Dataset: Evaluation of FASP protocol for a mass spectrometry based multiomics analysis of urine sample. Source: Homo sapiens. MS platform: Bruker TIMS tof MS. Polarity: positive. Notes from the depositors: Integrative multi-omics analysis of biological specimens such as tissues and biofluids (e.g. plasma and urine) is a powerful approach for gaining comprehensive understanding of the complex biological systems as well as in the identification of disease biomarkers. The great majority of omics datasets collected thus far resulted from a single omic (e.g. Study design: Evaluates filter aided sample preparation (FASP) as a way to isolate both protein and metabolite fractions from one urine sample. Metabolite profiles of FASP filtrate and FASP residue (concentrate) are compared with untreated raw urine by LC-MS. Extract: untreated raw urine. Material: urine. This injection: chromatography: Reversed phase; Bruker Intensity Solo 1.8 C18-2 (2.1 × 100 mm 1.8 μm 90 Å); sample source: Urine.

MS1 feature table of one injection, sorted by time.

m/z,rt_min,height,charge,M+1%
609.443,19.16,2.5e3,-,-
694.660,19.24,1.9e3,1,45
284.290,19.33,4.8e3,-,-
469.320,19.42,1.9e3,-,-
449.353,19.46,6.9e3,1,30
468.413,19.47,3.0e3,-,-
274.270,19.53,3.9e3,-,-
250.174,19.71,2.1e3,-,-
284.290,19.75,2.2e3,-,-
230.244,19.76,2.6e3,1,27
855.193,19.92,3.7e3,-,-
483.026,19.95,4.8e3,-,-
856.194,19.95,2.9e3,-,-
447.337,19.95,2.8e3,-,-
149.021,19.95,1.9e3,-,-
429.233,19.96,3.2e3,1,28
857.192,19.96,2.7e3,-,-
391.278,19.96,2.4e3,1,31
415.266,19.99,2.2e3,-,-
723.131,20.03,3.3e3,-,-
702.202,20.04,1.8e3,-,-
724.132,20.04,3.2e3,1,73
717.513,20.10,2.1e3,1,54
413.130,20.13,3.2e3,-,-
453.327,20.13,2.3e3,-,-
331.219,20.14,3.6e3,-,-
733.562,20.22,4.4e3,-,-
463.296,20.27,7.5e3,-,-
289.121,20.29,2.5e3,-,-
301.071,20.30,2.6e3,1,25
376.248,20.34,5.7e3,-,-
686.428,20.34,3.9e3,-,-
341.261,20.36,1.9e3,-,-
685.425,20.37,7.3e3,-,-
447.265,20.38,3.3e3,-,-
771.598,20.39,2.4e3,-,-
261.127,20.42,7.3e3,-,-
464.299,20.43,2.4e3,-,-
507.321,20.44,3.1e3,-,-
245.096,20.44,2.8e3,-,-
